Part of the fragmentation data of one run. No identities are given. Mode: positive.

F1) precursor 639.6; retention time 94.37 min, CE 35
621.6   9999, 389.3   6196, 407.1   2505, 387.3   1759, 611.6   1575, 371.3   1429, 311.3   1014, 509.2   928, 249.2   854, 369.4   812, 359.1   799, 406.4   738, 593.4   691, 581.3   682, 191.0   631, 345.3   510, 639.4   491, 285.2   470, 563.2   459, 347.0   443, 606.9   395, 283.4   384

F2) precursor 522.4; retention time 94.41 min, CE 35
504.4   9999, 184.1   2905

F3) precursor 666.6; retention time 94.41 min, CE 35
648.5   9999, 649.3   3964, 634.2   2531, 365.9   1605, 600.6   1417, 609.5   1373, 607.0   1310, 613.6   1244, 323.6   1176, 610.4   1094, 492.5   1085, 503.2   1073, 363.2   987, 554.2   964, 435.3   920, 625.1   919, 447.5   891, 263.2   881, 268.7   879, 572.2   816, 606.4   808, 629.6   797

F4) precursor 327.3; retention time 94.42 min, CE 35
310.3   9999, 309.5   1500, 250.3   714, 214.1   627, 282.2   618, 292.2   535, 228.2   423, 128.8   411, 213.1   326, 249.2   324, 170.0   309, 143.0   298, 200.1   286, 155.0   259, 300.3   238, 143.9   222, 111.0   206, 130.0   203, 186.1   195, 156.0   195, 268.2   189, 169.0   169

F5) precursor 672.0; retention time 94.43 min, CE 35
653.5   9999, 644.2   3823, 613.4   2925, 654.6   2461, 611.4   2138, 499.5   1970, 514.9   1616, 567.4   1498, 639.4   1450, 347.6   1432, 327.2   1311, 343.4   1208, 332.9   1178, 635.5   1161, 576.4   1161, 369.3   1111, 340.4   1107, 662.5   1072, 265.2   1041, 253.1   1012, 479.5   997, 583.3   857

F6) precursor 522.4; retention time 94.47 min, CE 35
504.4   9999, 183.9   3108

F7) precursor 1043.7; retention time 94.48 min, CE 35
522.5   9999, 504.4   3391, 625.3   1196, 536.4   815, 984.1   227, 984.7   119, 801.6   116, 937.0   105

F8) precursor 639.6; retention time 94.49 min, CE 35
621.4   9999, 389.3   9413, 406.8   3925, 611.5   3388, 371.2   3225, 387.3   2218, 369.2   1633, 579.3   1609, 593.3   1090, 435.5   1014, 577.6   829, 622.3   804, 341.3   736, 620.3   724, 388.3   711, 317.1   685, 373.3   682, 477.1   680, 594.1   644, 311.3   636, 405.2   626, 604.6   597

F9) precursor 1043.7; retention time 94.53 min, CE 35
522.5   9999, 504.5   3654, 536.5   965, 625.2   865, 547.7   128, 607.4   126, 445.4   123, 646.5   111, 806.7   107

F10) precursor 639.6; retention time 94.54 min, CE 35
621.5   9999, 389.4   6269, 407.0   4897, 611.6   3474, 371.3   3008, 387.4   2468, 388.7   1789, 622.5   1042, 375.3   863, 219.1   816, 386.7   717, 526.9   663, 393.5   663, 593.5   662, 405.2   641, 579.6   617, 565.5   573, 553.4   567, 430.0   559, 481.3   557, 285.2   547, 373.3   537

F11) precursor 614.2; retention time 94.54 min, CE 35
572.3   9999, 595.5   5058, 596.4   4575, 578.4   4370, 554.5   3896, 586.2   2020, 573.2   1854, 504.4   1793, 494.2   1460, 597.4   1456, 532.9   1094, 307.2   1072, 518.7   1049, 512.5   1033, 605.0   959, 453.4   945, 525.6   904, 567.9   876, 540.6   819, 570.3   792, 376.5   766, 305.5   751

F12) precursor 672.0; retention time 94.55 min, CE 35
653.5   9999, 265.3   1887, 635.2   1800, 443.3   1598, 636.6   1427, 469.7   1382, 625.8   1261, 604.3   1257, 575.5   1191, 567.4   1122, 309.1   892, 560.0   858, 311.1   851, 483.4   837, 611.5   830, 608.4   779, 449.2   752, 543.2   724, 618.1   723, 419.3   701, 235.3   687, 278.8   685

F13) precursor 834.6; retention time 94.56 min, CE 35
496.4   9999, 497.4   2296, 419.3   1959, 339.3   758, 420.4   413, 817.1   371, 478.3   326, 340.3   204, 437.2   136, 403.3   111, 817.9   105, 635.4   102

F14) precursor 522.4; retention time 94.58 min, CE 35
505.5   9999, 504.4   7153, 184.0   5082, 185.1   759

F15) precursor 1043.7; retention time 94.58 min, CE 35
522.3   9999, 504.5   3527, 625.3   855, 536.6   630, 1025.1   356, 596.4   171, 965.8   131, 445.4   125

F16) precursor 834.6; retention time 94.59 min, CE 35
496.4   9999, 419.4   1909, 339.5   804, 816.7   525, 478.3   219, 749.3   217, 463.5   124, 437.3   119, 799.4   108

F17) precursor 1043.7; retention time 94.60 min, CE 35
522.4   9999, 523.4   4221, 504.4   3459, 505.3   812, 625.3   651, 626.2   650, 536.6   477, 816.6   180, 537.7   169, 884.8   114, 1027.5   112, 1025.7   110, 676.7   106, 1026.4   103, 1029.1   101

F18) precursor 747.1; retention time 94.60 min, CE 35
728.4   9999, 729.4   3657, 714.3   2754, 605.4   2585, 559.4   2510, 524.3   2445, 693.1   2379, 711.2   1892, 657.7   1838, 453.5   1781, 616.6   1637, 458.7   1625, 447.3   1474, 633.9   1448, 467.4   1351, 549.3   1302, 491.4   1299, 700.7   1271, 481.3   1262, 513.9   1230, 431.2   1224, 701.7   1178

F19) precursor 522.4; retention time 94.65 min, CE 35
505.4   9999, 504.5   6869, 184.0   4956, 185.0   822

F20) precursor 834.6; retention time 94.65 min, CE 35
496.5   9999, 419.4   1654, 339.3   1047, 816.3   398, 437.5   336, 478.6   155, 790.5   106, 429.6   103

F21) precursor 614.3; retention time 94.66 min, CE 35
572.3   9999, 597.4   5532, 596.6   4436, 595.5   4155, 573.3   2018, 586.2   1904, 578.4   1606, 522.2   1592, 478.3   1494, 565.5   1474, 564.4   1324, 467.3   1257, 393.3   1166, 321.2   1120, 555.1   1120, 323.1   1116, 561.4   1104, 558.6   1058, 500.3   885, 570.5   865, 308.7   830, 504.5   800

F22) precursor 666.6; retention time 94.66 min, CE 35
649.5   9999, 513.5   3220, 650.4   3073, 379.2   2788, 624.0   2622, 593.1   2285, 493.2   2259, 393.5   2068, 581.5   1950, 403.1   1748, 487.1   1743, 519.1   1704, 621.3   1661, 658.1   1650, 409.5   1634, 491.2   1584, 631.4   1573, 618.5   1473, 436.6   1362, 636.3   1339, 565.5   1240, 387.3   1216

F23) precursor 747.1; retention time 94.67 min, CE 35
728.8   9999, 729.7   3059, 728.0   2712, 710.6   2639, 537.6   2284, 441.3   2247, 584.4   1968, 592.7   1892, 555.2   1626, 623.2   1601, 429.2   1557, 711.5   1488, 496.8   1377, 546.4   1366, 611.2   1335, 465.6   1290, 415.4   1153, 315.7   1152, 351.2   1114, 353.2   1111, 571.3   1110, 483.4   1087

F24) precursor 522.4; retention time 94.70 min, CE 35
505.4   9999, 184.0   2842, 504.4   1460, 185.1   774

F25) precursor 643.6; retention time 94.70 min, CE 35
625.2   9999, 335.4   6401, 569.6   4028, 626.3   3652, 561.6   3610, 583.3   3210, 513.2   3171, 565.3   3044, 585.6   3044, 608.1   2900, 556.9   2812, 453.2   2457, 555.4   2389, 437.4   2341, 357.5   2204, 535.8   2076, 392.4   1858, 337.6   1816, 409.3   1783, 336.5   1733, 591.6   1671, 325.8   1617

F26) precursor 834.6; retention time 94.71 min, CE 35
496.5   9999, 419.3   1633, 339.4   677, 478.1   314, 816.2   236, 816.9   197, 773.6   103, 416.6   101

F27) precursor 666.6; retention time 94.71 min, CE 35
649.3   9999, 609.7   2468, 632.3   2004, 607.6   1597, 439.3   1444, 337.1   1377, 631.1   1339, 405.1   1266, 575.2   1233, 267.0   1199, 618.3   1168, 593.4   1137, 581.7   1107, 636.2   1097, 311.3   1036, 603.7   1033, 429.2   1019, 535.5   983, 614.4   976, 573.6   951, 549.1   933, 613.5   887

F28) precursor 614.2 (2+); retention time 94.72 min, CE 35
572.3   9999, 595.5   5561, 596.6   3584, 573.2   2527, 579.0   1623, 415.2   1621, 449.4   1490, 597.5   1440, 478.6   1137, 553.8   1115, 565.3   1093, 570.4   866, 551.5   839, 578.2   829, 381.1   823, 1023.9   767, 353.2   741, 560.2   721, 555.2   712, 577.5   704, 513.2   692, 195.1   680

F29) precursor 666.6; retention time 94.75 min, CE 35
648.2   9999, 649.2   4382, 631.2   4135, 575.3   3352, 311.4   3061, 630.4   2573, 576.8   2517, 438.4   2082, 617.5   2074, 578.5   2062, 592.2   2013, 582.5   1750, 372.5   1634, 447.8   1610, 440.3   1415, 401.1   1363, 536.6   1361, 609.3   1313, 562.6   1260, 480.8   1246, 492.2   1243, 624.3   1207

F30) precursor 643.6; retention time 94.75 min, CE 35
625.4   9999, 583.3   3545, 569.3   2676, 336.5   2315, 295.0   1897, 335.3   1891, 383.0   1559, 585.4   1377, 626.5   1352, 570.7   1302, 551.4   1295, 565.5   1263, 608.4   1218, 281.1   1214, 393.3   1172, 643.6   1160, 513.3   1158, 397.3   1127, 283.5   1102, 576.6   1099, 543.8   1069, 555.4   1039

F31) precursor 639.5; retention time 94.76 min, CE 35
389.3   9999, 621.6   9325, 407.0   3862, 387.2   3586, 611.4   2788, 603.5   2159, 371.3   1750, 369.2   1709, 406.4   1092, 437.6   1016, 595.4   1014, 581.3   979, 205.0   887, 565.4   868, 513.3   771, 620.9   757, 509.3   690, 305.3   640, 409.3   637, 579.3   626, 553.4   623, 525.4   569

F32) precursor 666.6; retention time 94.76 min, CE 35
649.5   9999, 607.5   3010, 626.4   2276, 593.6   2236, 439.5   2137, 579.5   2084, 648.9   1935, 636.1   1772, 565.4   1692, 453.4   1681, 621.6   1528, 449.7   1451, 650.3   1402, 545.1   1351, 427.5   1305, 465.2   1227, 413.2   1182, 423.3   1175, 329.2   1157, 253.2   1112, 344.3   1051, 551.3   1046

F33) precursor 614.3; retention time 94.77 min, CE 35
596.6   9999, 572.3   9447, 595.7   6498, 573.3   5864, 578.4   4040, 555.1   3867, 597.4   3264, 598.7   2575, 561.0   2497, 565.1   2483, 567.7   2383, 560.1   2297, 333.4   2181, 582.2   2152, 225.0   1976, 533.3   1925, 307.5   1903, 306.4   1867, 456.1   1835, 556.5   1813, 295.3   1803, 281.2   1795

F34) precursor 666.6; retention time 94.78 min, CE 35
648.4   9999, 449.4   3401, 577.4   2510, 189.0   2430, 479.1   2352, 387.3   1993, 610.5   1835, 649.5   1775, 606.6   1738, 629.5   1561, 630.6   1509, 636.9   1426, 338.1   1409, 571.0   1399, 327.2   1387, 625.7   1385, 410.1   1343, 591.3   1341, 592.3   1324, 406.5   1284, 265.3   1283, 461.3   1265

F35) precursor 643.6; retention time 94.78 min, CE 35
335.4   9999, 625.5   9750, 585.1   7895, 624.9   4650, 336.6   4221, 565.2   3693, 599.4   2802, 607.4   2773, 441.3   2644, 276.9   2507, 601.8   2397, 397.3   2352, 570.6   2307, 566.5   2226, 257.1   2087, 439.5   1963, 391.2   1905, 454.9   1905, 459.3   1888, 626.8   1748, 429.2   1706, 495.0   1692

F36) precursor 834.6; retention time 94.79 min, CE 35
496.4   9999, 497.5   2566, 419.4   1116, 339.4   665, 420.3   293, 817.3   240, 437.4   238, 478.6   194, 403.3   187, 340.4   166, 818.1   158, 678.2   123, 547.4   115, 644.2   114, 835.0   109

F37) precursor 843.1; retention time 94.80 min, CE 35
455.8   9999, 782.8   8070, 549.4   7128, 519.2   6806, 610.3   5629, 630.7   5234, 806.4   5151, 601.6   5000, 824.5   4624, 489.3   4492, 710.5   4140, 807.6   4023, 435.4   3757, 640.3   3464, 843.0   3379, 738.6   3247, 682.2   3110, 393.4   2951, 297.0   2920, 649.2   2912, 301.1   2834, 825.2   2710

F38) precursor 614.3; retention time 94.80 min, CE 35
572.2   9999, 595.9   6113, 573.4   4658, 597.1   4316, 578.5   3215, 401.3   2156, 555.3   1859, 307.6   1706, 409.1   1532, 306.4   1451, 570.5   1420, 597.7   1373, 333.3   1372, 547.1   1273, 454.2   1251, 581.7   1232, 425.4   1227, 442.2   1111, 568.1   1103, 355.2   1077, 491.6   1025, 525.3   945

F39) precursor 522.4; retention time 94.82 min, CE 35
504.4   9999, 184.0   2842

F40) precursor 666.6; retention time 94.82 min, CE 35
648.3   9999, 630.6   2270, 649.5   2052, 267.1   1838, 609.3   1227, 634.4   1190, 632.5   1139, 302.4   1035, 312.8   1032, 311.1   1008, 255.2   915, 572.4   888, 622.5   876, 538.7   848, 631.3   783, 592.4   761, 451.3   757, 519.4   738, 348.1   733, 375.3   704, 284.3   669, 389.4   655

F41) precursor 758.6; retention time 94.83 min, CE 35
740.4   9999, 739.6   8153, 502.3   5532, 735.6   5161, 632.9   4956, 380.6   4772, 723.3   4340, 281.2   3867, 726.6   3859, 499.4   3723, 721.4   3601, 321.1   3396, 415.1   3327, 565.5   3264, 527.6   2971, 436.6   2717, 427.4   2595, 614.7   2402, 508.2   2394, 700.7   2306, 670.5   2158, 602.2   2131

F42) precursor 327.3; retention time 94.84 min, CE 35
310.2   9999, 309.3   868, 250.2   770, 282.3   600, 292.1   373, 128.9   366, 228.2   330, 214.2   287, 249.1   268, 213.2   267, 143.1   259, 300.2   252, 281.4   196, 129.9   195, 94.9   180, 96.9   178, 227.2   178, 183.1   176, 140.9   176, 156.0   162, 297.0   154, 155.0   153

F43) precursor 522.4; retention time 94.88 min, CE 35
504.4   9999, 184.0   3261, 258.1   131

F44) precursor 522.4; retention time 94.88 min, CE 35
506.5   9999, 505.4   3525, 184.0   3410, 185.1   930, 186.1   410, 504.3   398, 339.4   372, 258.0   287, 488.3   206, 507.5   149, 497.0   138, 464.3   127

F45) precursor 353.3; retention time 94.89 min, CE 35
261.2   9999, 335.3   5600, 243.2   3786, 279.3   990, 317.3   767, 263.1   625, 163.1   596, 336.3   568, 123.0   482, 173.1   459, 149.1   408, 165.1   407, 137.0   397, 312.2   355, 233.2   329, 177.1   320, 159.0   306, 135.1   271, 211.0   266, 179.1   257, 118.9   255, 294.7   249

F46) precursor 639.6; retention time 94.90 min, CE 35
621.5   9999, 389.2   7221, 611.6   4350, 371.3   4226, 387.3   3684, 406.9   3681, 579.5   1582, 620.8   1083, 369.4   1073, 205.2   779, 249.1   709, 603.7   706, 593.2   688, 373.2   641, 565.4   640, 594.3   607, 449.3   532, 580.9   519, 553.4   511, 475.4   505, 351.3   496, 566.3   496

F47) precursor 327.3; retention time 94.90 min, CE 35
310.3   9999, 309.4   1369, 282.3   742, 250.3   580, 292.3   440, 214.1   419, 228.2   377, 129.0   369, 130.0   348, 227.1   319, 249.3   303, 213.2   291, 110.9   254, 200.2   246, 144.0   227, 158.0   217, 143.0   214, 96.9   199, 131.0   197, 141.0   189, 254.0   186, 185.8   166

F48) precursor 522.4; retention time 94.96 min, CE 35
504.4   9999, 184.0   3105

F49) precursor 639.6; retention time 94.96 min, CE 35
389.3   9999, 621.5   9506, 406.9   5239, 611.6   4353, 387.4   2946, 371.2   2502, 369.3   1703, 553.4   1262, 271.1   1229, 622.6   918, 219.1   810, 509.2   795, 594.8   748, 493.3   745, 565.3   724, 591.6   693, 269.2   668, 465.3   650, 278.9   648, 220.9   639, 575.7   622, 289.1   594

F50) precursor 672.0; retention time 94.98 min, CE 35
653.4   9999, 654.5   1311, 393.2   942, 635.9   738, 367.3   705, 419.2   663, 265.3   648, 541.1   627, 625.4   626, 473.2   562, 551.2   504, 636.5   489, 671.6   469, 266.9   464, 581.4   464, 622.0   434, 241.0   417, 481.0   405, 613.5   389, 626.2   378, 369.4   370, 533.4   370

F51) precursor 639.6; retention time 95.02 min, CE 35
621.4   9999, 389.4   6410, 406.8   3740, 611.5   3237, 371.4   2246, 387.2   1809, 369.3   1055, 373.5   831, 491.4   783, 603.0   751, 312.3   682, 405.8   674, 579.5   641, 567.4   624, 578.7   605, 565.1   587, 563.5   479, 271.4   478, 311.3   461, 562.9   444, 593.5   435, 622.8   428

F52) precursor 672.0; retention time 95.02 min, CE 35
653.5   9999, 625.6   2024, 597.3   1891, 654.5   1782, 627.5   1487, 365.4   1218, 467.3   1195, 583.5   1172, 369.2   1134, 321.4   1034, 613.7   1014, 641.5   1005, 449.3   936, 567.7   866, 266.7   840, 489.2   789, 333.4   788, 537.2   782, 383.1   780, 541.2   763, 527.3   747, 351.2   715

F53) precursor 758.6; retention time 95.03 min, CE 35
740.3   9999, 722.7   4060, 587.1   3217, 712.4   3044, 717.1   2937, 281.2   2710, 667.8   2575, 509.0   2369, 453.1   2031, 681.4   1855, 255.3   1754, 459.1   1642, 702.2   1582, 267.2   1523, 598.5   1465, 661.4   1463, 319.1   1443, 740.9   1423, 701.2   1413, 699.6   1340, 555.6   1280, 711.7   1246

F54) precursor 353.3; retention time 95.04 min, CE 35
261.2   9999, 335.2   8944, 243.2   2798, 336.2   1715, 279.4   952, 149.1   721, 233.2   660, 187.1   608, 317.2   528, 191.2   516, 295.1   463, 325.4   455, 312.1   421, 265.2   417, 294.3   412, 293.1   409, 283.1   385, 135.0   383, 209.2   378, 173.2   359, 123.0   353, 163.1   348

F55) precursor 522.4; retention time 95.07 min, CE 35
505.4   9999, 504.4   5283, 184.0   4231, 185.0   632

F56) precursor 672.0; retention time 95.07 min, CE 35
653.4   9999, 597.3   2629, 265.1   1626, 566.8   1501, 375.2   1150, 311.4   1048, 626.6   978, 511.3   965, 654.6   940, 477.7   939, 337.2   906, 613.5   851, 579.8   834, 435.5   779, 625.4   758, 295.2   684, 583.4   681, 323.4   662, 639.4   562, 609.8   555, 599.6   554, 586.9   551

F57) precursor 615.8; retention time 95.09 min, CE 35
597.5   9999, 598.3   3369, 579.4   2915, 557.4   2541, 573.3   2473, 569.8   2263, 309.2   2207, 587.4   1975, 335.3   1825, 572.7   1571, 556.6   1554, 305.1   1345, 341.3   1216, 483.3   1056, 383.0   1017, 403.3   996, 307.1   970, 535.3   958, 221.1   952, 351.4   944, 435.9   916, 308.2   912

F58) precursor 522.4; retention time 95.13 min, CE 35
505.4   9999, 184.0   2654, 504.4   1632, 185.1   729

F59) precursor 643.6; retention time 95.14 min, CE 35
625.5   9999, 335.5   4724, 576.5   3103, 643.6   2261, 336.4   2201, 607.4   2193, 299.3   1681, 327.5   1625, 567.4   1476, 555.5   1216, 585.6   1167, 307.3   1112, 295.0   1107, 626.5   1101, 246.0   1085, 367.5   1075, 588.7   1064, 578.1   1039, 601.7   1006, 356.2   970, 551.1   948, 194.9   945

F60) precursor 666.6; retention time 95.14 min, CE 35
649.4   9999, 523.5   1883, 607.3   1853, 621.6   1528, 399.2   1478, 276.5   1461, 631.1   1404, 633.5   1354, 626.3   1341, 637.5   1191, 439.4   1174, 650.3   1130, 371.6   1113, 589.9   1041, 622.3   1001, 593.3   865, 334.3   840, 325.4   810, 555.8   803, 305.2   774, 475.5   749, 263.4   748

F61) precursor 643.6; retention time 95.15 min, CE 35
626.2   9999, 627.3   8139, 336.5   5551, 612.6   3523, 609.2   2976, 281.4   2717, 429.2   2510, 407.2   2495, 591.3   2257, 379.6   2170, 600.2   2140, 335.5   2119, 460.2   1918, 406.2   1806, 517.4   1654, 436.9   1567, 283.1   1555, 455.2   1518, 393.4   1467, 343.5   1420, 338.7   1345, 217.3   1302

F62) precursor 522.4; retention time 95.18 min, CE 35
505.5   9999, 184.1   3239, 504.4   2053, 185.0   637, 463.4   119

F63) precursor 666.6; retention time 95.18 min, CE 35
648.5   9999, 620.3   2710, 635.3   2468, 576.5   2396, 649.6   2390, 579.3   2182, 632.2   1910, 606.7   1863, 400.3   1739, 639.6   1623, 420.6   1540, 437.4   1484, 499.2   1412, 520.6   1341, 279.9   1250, 332.5   1241, 515.1   1229, 628.9   1221, 470.0   1187, 532.0   1128, 608.5   1092, 610.3   1054

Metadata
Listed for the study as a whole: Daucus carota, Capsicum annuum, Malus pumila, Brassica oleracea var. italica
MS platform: LTQ-FT (Thermo Fisher Scientific)
Sample: isolate: KDRI2022_SE62_KP010; tissue: peeled fruit; organism: Citrus unshiu
Project: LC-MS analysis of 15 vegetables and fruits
